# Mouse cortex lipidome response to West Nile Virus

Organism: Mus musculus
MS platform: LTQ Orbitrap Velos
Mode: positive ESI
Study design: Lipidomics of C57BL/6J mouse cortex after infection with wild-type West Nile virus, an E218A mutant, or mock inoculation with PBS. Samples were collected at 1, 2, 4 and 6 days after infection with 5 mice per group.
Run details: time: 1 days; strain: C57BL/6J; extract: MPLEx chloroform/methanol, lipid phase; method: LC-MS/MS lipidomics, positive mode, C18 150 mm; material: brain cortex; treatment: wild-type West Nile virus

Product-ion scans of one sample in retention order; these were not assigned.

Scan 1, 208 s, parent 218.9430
84.919/0.077
132.984/0.111
136.951/0.681
145.153/0.118
156.988/0.144
159.049/0.330
163.044/0.351
173.141/0.101
174.949/0.082
190.963/0.195
201.164/1.000
202.101/0.490

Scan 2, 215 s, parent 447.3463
141.105/0.767
149.040/0.093
289.075/1.000
301.301/0.057
307.177/0.461
324.105/0.139
327.081/0.071
331.959/0.048
429.154/0.194
430.129/0.076
431.096/0.523

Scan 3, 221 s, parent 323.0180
99.072/0.069
113.043/0.046
122.025/0.047
137.117/0.092
153.135/0.057
160.879/0.080
191.025/0.058
199.177/0.047
208.785/0.111
210.927/0.302
212.892/0.246
221.961/0.058
222.955/0.058
225.014/0.192
235.236/0.065
243.215/0.044
251.015/0.043
258.888/0.055
260.918/0.070
262.867/0.129
278.087/0.097
287.319/0.097
291.105/0.059
291.742/0.057
294.083/0.119
295.170/0.083
305.177/1.000
306.073/0.206

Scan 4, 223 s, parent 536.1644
147.065/0.030
149.045/0.573
167.055/0.139
221.084/0.107
223.063/0.122
225.044/0.032
239.095/0.062
281.050/0.731
299.061/1.000
341.017/0.086
344.975/0.225
359.028/0.152
415.035/0.435

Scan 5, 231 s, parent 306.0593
144.927/0.048
160.901/0.096
173.950/0.031
174.038/1.000
193.122/0.050
262.133/0.069
288.070/0.042
289.178/0.072

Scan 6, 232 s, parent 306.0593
99.116/0.033
123.066/0.045
162.036/0.041
166.003/0.031
174.046/0.213
174.961/0.191
214.140/0.133
218.204/0.043
221.144/0.050
225.220/0.035
243.199/0.077
246.019/0.034
248.229/0.073
261.159/0.137
262.103/0.069
270.310/0.030
273.323/0.069
274.252/0.202
288.048/1.000
289.206/0.325

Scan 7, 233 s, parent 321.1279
137.063/0.034
146.097/0.038
149.097/0.048
195.051/0.044
208.903/0.144
210.926/0.085
219.004/0.042
220.103/0.039
221.018/0.038
222.261/0.037
234.099/0.046
248.039/0.061
256.123/0.042
257.231/0.038
258.078/0.064
259.267/0.039
261.088/0.040
263.264/0.048
276.249/0.133
277.246/0.100
285.118/0.037
289.196/0.107
303.162/1.000
304.175/0.319

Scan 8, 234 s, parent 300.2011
198.114/0.041
200.017/0.040
201.064/0.060
202.139/0.041
241.211/0.080
242.207/0.054
255.076/0.093
256.832/0.041
265.306/0.033
268.178/0.132
282.118/0.521
283.145/1.000

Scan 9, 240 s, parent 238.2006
106.859/0.034
116.967/0.058
125.015/0.536
128.107/0.140
149.059/0.039
152.026/0.081
163.031/0.038
179.062/0.586
186.136/0.033
189.046/0.060
196.039/0.052
206.120/0.032
207.057/0.942
219.840/0.031
220.047/0.034
220.088/1.000
220.133/0.113
221.116/0.049
221.137/0.060
221.163/0.050

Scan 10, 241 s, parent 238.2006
110.001/0.104
128.110/0.052
164.184/0.143
177.009/0.049
192.014/0.043
193.114/0.363
206.120/0.134
207.232/0.172
220.002/1.000
221.069/0.448

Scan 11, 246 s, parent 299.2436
138.085/0.034
142.995/0.061
171.064/0.040
179.218/0.054
186.109/0.032
189.098/0.157
199.115/0.086
213.113/0.032
215.172/0.080
217.169/0.040
219.063/0.071
225.140/0.093
227.179/0.044
235.151/0.039
236.215/0.077
239.129/0.106
241.233/1.000
253.242/0.153
253.920/0.030
255.046/0.064
256.096/0.045
263.282/0.062
264.238/0.078
267.208/0.171
267.997/0.031
281.220/0.971
282.329/0.471

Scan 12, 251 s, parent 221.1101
121.005/0.055
137.074/0.035
139.058/0.062
164.981/0.030
171.168/0.464
177.004/0.106
179.183/0.060
185.160/0.100
193.182/0.158
203.207/1.000

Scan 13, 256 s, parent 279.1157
129.117/0.058
149.051/0.196
161.119/0.075
166.999/0.068
180.042/0.055
184.161/0.106
185.102/0.060
188.178/0.082
194.128/0.094
202.233/0.071
204.251/0.095
205.159/0.897
207.155/0.196
208.017/0.088
214.017/0.082
215.218/0.054
215.965/0.115
221.116/0.185
222.191/0.083
223.133/0.059
233.175/0.158
234.222/0.067
236.152/0.061
237.294/0.088
243.265/0.103
247.214/0.267
250.139/0.104
261.157/1.000

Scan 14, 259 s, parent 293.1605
118.033/0.037
123.113/0.035
136.944/0.343
166.130/0.031
167.109/0.052
170.160/0.048
171.176/0.033
193.107/0.497
193.916/0.033
207.185/0.052
223.163/0.037
230.148/0.096
237.187/0.058
248.081/0.047
249.075/0.115
250.063/0.118
251.167/0.036
257.132/0.105
258.242/0.042
264.156/0.054
265.222/0.098
275.128/1.000
276.205/0.341
293.163/0.407

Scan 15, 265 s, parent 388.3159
173.194/0.036
197.095/0.048
212.237/0.036
273.086/0.082
284.143/0.052
294.230/0.063
307.245/0.124
309.292/0.036
312.203/0.113
325.144/0.128
330.202/1.000
331.062/0.060
338.251/0.043
341.746/0.032
343.218/0.418
352.322/0.108
353.289/0.047
370.213/0.493
371.178/0.288

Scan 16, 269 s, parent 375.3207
172.012/1.000
212.087/0.136
234.100/0.035
276.294/0.036
294.182/0.675
305.134/0.044
307.167/0.056
312.192/0.553
330.176/0.109
339.237/0.049
357.208/0.317

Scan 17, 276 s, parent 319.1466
98.056/0.047
102.056/0.057
102.987/0.034
121.095/0.035
124.092/0.038
128.876/0.049
147.097/0.059
164.091/0.067
184.219/0.030
193.169/0.034
208.933/0.165
213.992/0.087
217.104/0.105
221.065/0.141
233.869/0.068
235.109/0.052
256.122/0.043
259.128/0.100
274.194/0.120
275.296/0.063
277.045/0.086
283.247/0.137
289.202/0.043
301.151/1.000
302.222/0.158
310.211/0.071

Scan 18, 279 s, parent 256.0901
197.082/0.068
206.948/0.103
211.038/0.231
220.066/0.063
224.072/0.042
224.977/0.183
237.134/0.222
238.061/1.000
239.117/0.076

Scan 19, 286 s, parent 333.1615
192.998/0.033
203.106/0.099
203.932/0.044
205.154/0.065
212.110/0.032
213.927/0.045
221.090/0.301
239.084/0.038
245.054/0.045
247.181/0.041
248.115/0.052
249.024/0.068
251.123/0.038
255.056/0.114
259.281/0.060
266.196/0.036
269.065/0.057
270.175/0.124
273.166/0.170
275.267/0.050
277.342/0.077
287.207/0.048
288.151/0.042
289.094/0.038
290.269/0.111
297.368/0.042
301.189/0.065
315.235/1.000

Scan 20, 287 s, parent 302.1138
134.034/0.564
188.999/0.680
221.107/1.000

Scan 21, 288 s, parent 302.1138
111.104/0.073
123.017/0.103
150.160/0.052
156.047/0.061
169.207/0.211
171.088/0.115
186.237/0.091
190.978/0.233
213.917/0.179
215.104/0.189
217.166/0.078
221.100/0.195
225.075/0.090
227.984/0.092
231.172/0.280
239.166/0.442
242.152/0.040
246.029/0.078
252.039/0.097
257.126/0.788
257.940/0.327
266.201/0.438
267.185/0.543
284.126/1.000
285.258/0.878

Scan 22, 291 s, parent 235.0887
119.090/0.228
135.043/0.049
137.033/0.060
151.164/0.091
161.104/0.042
163.035/0.035
165.101/0.061
167.051/0.032
173.052/0.056
189.128/0.756
191.174/0.073
192.095/0.032
193.020/0.142
199.226/0.047
207.187/0.088
217.097/1.000
218.009/0.071

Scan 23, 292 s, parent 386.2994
168.105/0.055
175.004/0.083
181.149/0.071
192.153/0.043
214.119/0.091
215.245/0.051
242.177/0.046
250.048/0.084
286.141/0.078
287.048/0.062
288.037/0.071
292.278/0.048
301.174/0.188
305.251/0.133
310.280/0.261
326.224/0.155
328.282/0.230
330.299/0.056
332.267/0.053
340.072/0.112
341.191/0.661
342.045/0.089
343.076/0.048
350.245/0.550
351.169/0.074
354.322/0.043
368.329/1.000
369.170/0.359

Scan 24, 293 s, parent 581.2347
221.066/1.000
392.078/0.048
413.374/0.039
440.104/0.037
441.136/0.115
445.371/0.032
449.471/0.030
493.394/0.058
496.015/0.075
497.079/0.039
499.199/0.034
504.984/0.033
519.084/0.094
520.668/0.075
523.254/0.036
536.505/0.070
537.303/0.122
545.297/0.055
551.222/0.055
563.092/0.282
564.017/0.108
565.147/0.036

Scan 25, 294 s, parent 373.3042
126.985/0.079
128.954/0.144
133.104/0.071
133.127/0.092
144.929/0.123
151.075/0.593
160.901/0.159
163.175/0.073
171.149/0.120
187.096/0.415
205.016/0.087
206.073/0.172
206.159/0.073
233.083/1.000
243.219/0.081
290.094/0.959
355.186/0.092
356.139/0.293
358.094/0.076

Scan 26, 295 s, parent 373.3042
147.178/0.031
172.100/0.081
187.158/0.031
210.190/0.034
228.131/0.065
233.065/0.093
241.237/0.040
271.979/0.042
274.327/0.037
289.045/0.031
290.132/0.321
291.316/0.042
292.248/0.165
310.193/0.305
327.374/0.066
328.205/1.000
329.105/0.034
338.271/0.033
355.205/0.312
356.198/0.238
357.166/0.031

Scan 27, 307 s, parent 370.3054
177.012/0.069
207.082/0.059
224.045/0.160
229.916/0.068
241.073/0.147
242.166/0.138
249.223/0.067
250.149/0.108
270.002/0.076
271.189/0.146
277.120/0.081
284.910/0.207
285.785/0.088
288.225/0.060
289.221/0.298
307.085/0.412
310.182/0.127
311.975/0.089
317.242/0.125
320.328/0.086
325.263/0.914
326.128/0.070
328.121/0.192
335.237/0.337
338.217/0.152
343.093/0.064
352.195/1.000
353.077/0.606

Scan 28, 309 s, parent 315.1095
89.050/0.073
101.850/0.094
123.083/0.041
151.006/0.073
160.890/0.046
167.862/0.081
175.201/0.069
184.128/0.096
185.178/0.034
191.221/0.034
206.106/0.035
213.139/0.051
215.171/0.070
245.069/0.046
252.860/0.244
255.244/0.073
256.271/0.116
257.211/0.145
259.260/0.063
265.271/0.124
269.047/0.033
270.204/0.161
271.259/0.052
274.221/0.036
283.213/0.145
285.124/0.074
297.269/1.000
298.191/0.181

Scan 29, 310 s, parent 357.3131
113.128/0.072
115.045/0.242
133.017/0.095
227.200/0.052
245.108/0.577
263.134/0.031
269.177/0.036
276.198/0.258
292.145/0.061
294.205/1.000
310.130/0.059
312.289/0.192
324.211/0.033
325.366/0.144
339.139/0.520
340.177/0.163

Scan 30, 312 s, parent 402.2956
97.088/0.654
105.927/0.708
128.954/1.000
135.079/0.736
155.185/0.605
184.206/0.634
186.882/0.679
217.228/0.618
218.896/0.692
221.109/0.920
252.953/0.640
253.188/0.708
260.789/0.734
284.150/0.758
292.226/0.682
393.414/0.695

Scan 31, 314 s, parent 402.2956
185.188/0.045
292.222/0.043
303.176/0.048
304.201/0.117
321.223/0.119
329.199/0.044
339.204/0.798
339.815/0.044
344.292/0.035
357.178/1.000
366.321/0.050
370.321/0.054
384.060/0.171
385.249/0.087

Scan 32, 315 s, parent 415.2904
129.854/0.073
171.158/0.074
201.091/0.764
216.148/0.276
221.090/0.127
249.070/0.071
255.146/0.115
283.277/0.094
298.264/0.147
301.151/0.106
325.208/0.459
327.127/0.144
329.784/0.152
330.800/0.130
334.271/0.166
351.321/0.182
352.263/0.250
356.228/0.197
357.218/0.488
359.139/0.128
369.130/0.074
370.193/0.359
371.070/0.086
373.753/0.079
378.969/0.086
383.212/0.527
397.163/1.000
398.190/0.418

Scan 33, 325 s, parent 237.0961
142.016/0.105
151.123/0.085
154.042/0.266
155.020/0.063
159.171/0.071
163.125/0.060
170.160/0.088
173.170/0.040
177.068/0.032
181.063/0.122
191.090/0.074
193.194/0.046
194.112/0.048
195.010/0.635
201.213/0.104
205.004/0.128
206.072/0.073
208.124/0.430
209.178/0.056
219.218/1.000
220.134/0.116
234.234/0.034

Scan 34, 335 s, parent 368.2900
101.060/0.195
128.953/0.443
144.927/0.240
147.151/0.178
157.967/0.179
164.931/0.293
194.115/1.000
199.990/0.255
207.855/0.183
224.125/0.586
254.132/0.310
261.065/0.263
275.172/0.187
327.075/0.294
350.229/0.427

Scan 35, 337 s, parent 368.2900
117.119/0.135
175.131/0.135
176.170/0.094
194.076/0.343
224.130/0.316
225.145/0.049
234.148/0.052
240.195/0.150
252.152/0.092
263.155/0.588
268.139/0.059
280.186/0.058
287.154/0.053
289.229/0.080
292.149/0.054
305.138/0.169
308.221/0.093
309.684/0.234
310.297/0.346
323.244/0.648
324.206/0.052
325.110/0.059
327.028/0.287
332.209/0.132
333.314/0.109
336.267/0.173
350.239/0.929
351.259/1.000

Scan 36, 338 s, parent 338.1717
184.179/0.033
191.001/0.034
198.253/0.035
209.156/0.149
223.186/0.078
224.165/0.174
249.026/0.049
250.143/0.133
251.092/0.286
253.047/0.050
276.114/0.033
278.232/0.033
282.316/0.084
293.120/1.000
293.948/0.051
296.858/0.140
302.062/0.063
303.191/0.042
304.209/0.082
306.134/0.089
307.264/0.039
310.236/0.063
320.186/0.371
321.113/0.314
321.732/0.042

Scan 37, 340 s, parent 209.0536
126.929/0.305
140.990/0.032
164.850/0.061
166.998/0.044
180.087/0.117
181.016/1.000
191.142/0.127

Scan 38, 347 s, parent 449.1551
221.042/0.033
224.046/0.114
233.117/0.052
235.084/0.038
248.098/0.040
249.027/0.055
251.753/0.067
279.288/0.034
289.088/0.033
319.077/0.071
361.097/0.046
364.072/0.118
375.270/0.051
386.183/0.031
390.747/0.043
393.034/0.494
403.154/0.035
407.261/0.030
413.363/0.158
414.262/0.080
431.214/1.000
432.200/0.206
433.113/0.033

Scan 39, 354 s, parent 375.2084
155.100/0.064
168.167/0.052
169.021/0.044
172.093/0.092
185.085/0.197
193.059/0.055
210.147/0.106
221.016/0.234
223.107/0.051
226.151/0.119
233.122/0.048
244.022/0.045
245.043/0.151
275.206/0.067
291.090/0.058
292.152/0.382
293.223/0.301
305.094/0.044
310.251/0.280
311.240/0.175
327.358/0.068
329.214/0.089
330.171/0.115
339.132/0.168
340.175/0.073
343.206/0.120
357.254/0.916
358.203/1.000

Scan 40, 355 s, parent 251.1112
168.050/0.475
170.162/0.178
175.216/0.089
206.056/0.236
207.168/0.073
208.001/1.000
232.225/0.040
233.165/0.277
234.152/0.201

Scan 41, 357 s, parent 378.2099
170.057/0.035
171.091/0.063
173.153/0.054
208.085/0.071
237.138/0.033
249.061/0.394
250.159/0.034
251.023/0.655
294.162/0.052
295.117/0.950
315.191/0.042
333.303/0.036
360.178/0.128
361.149/1.000
378.213/0.669

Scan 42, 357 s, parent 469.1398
102.091/0.099
105.069/0.054
128.953/0.102
128.989/0.061
168.138/1.000
190.152/0.055
214.216/0.056
246.065/0.482
259.099/0.077
259.904/0.061
277.110/0.137
299.751/0.054
322.081/0.058
369.239/0.122

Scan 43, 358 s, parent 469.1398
168.086/0.144
245.954/1.000
311.267/0.032
369.311/0.118
433.224/0.065
451.327/0.249

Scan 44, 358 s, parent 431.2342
98.984/0.398
119.085/0.017
208.953/0.063
210.950/0.030
221.110/0.220
233.084/0.012
431.235/1.000

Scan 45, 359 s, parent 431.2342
208.892/0.105
210.839/0.048
221.061/0.041
318.858/0.452
320.855/1.000
413.237/0.120

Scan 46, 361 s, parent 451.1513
181.097/0.037
193.058/0.038
223.033/0.056
224.051/0.064
225.029/0.036
228.154/0.064
247.157/0.060
283.059/0.050
293.291/0.035
307.711/0.039
318.107/0.060
331.128/0.036
354.848/0.049
356.179/0.052
364.329/0.039
369.313/0.047
379.079/0.056
391.343/0.143
393.268/0.222
395.084/0.188
405.457/0.100
407.811/0.107
415.152/0.057
419.195/0.192
420.743/0.114
433.190/1.000
434.047/0.097
442.388/0.068

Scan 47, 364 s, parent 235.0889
104.067/0.040
132.161/0.072
147.144/0.103
149.151/0.042
152.185/0.123
153.055/0.111
163.050/0.066
171.179/0.077
173.167/0.033
175.183/0.065
176.938/0.307
179.170/0.072
181.025/0.301
189.215/0.814
193.077/0.111
198.187/0.066
199.098/0.074
202.999/0.065
207.149/0.227
216.174/0.094
217.203/1.000

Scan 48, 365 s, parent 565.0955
340.024/0.491
342.020/1.000
394.007/0.074
505.075/0.286

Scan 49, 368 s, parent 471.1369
128.952/0.060
179.062/0.041
207.057/0.151
221.109/0.068
224.084/0.181
267.001/1.000
337.186/0.034
454.181/0.036

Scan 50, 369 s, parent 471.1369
223.979/0.930
246.067/0.052
248.003/0.136
264.146/0.034
266.937/0.577
326.905/0.031
370.259/0.068
407.367/0.033
410.973/0.032
412.230/0.031
413.047/0.031
425.261/1.000
426.319/0.642
427.400/0.057
439.182/0.057
452.369/0.157
453.168/0.210
454.188/0.117
462.546/0.034

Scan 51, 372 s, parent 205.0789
134.022/0.204
135.180/0.129
148.141/0.072
149.101/0.096
159.174/0.260
164.152/0.726
165.113/0.054
177.174/0.103
187.030/1.000
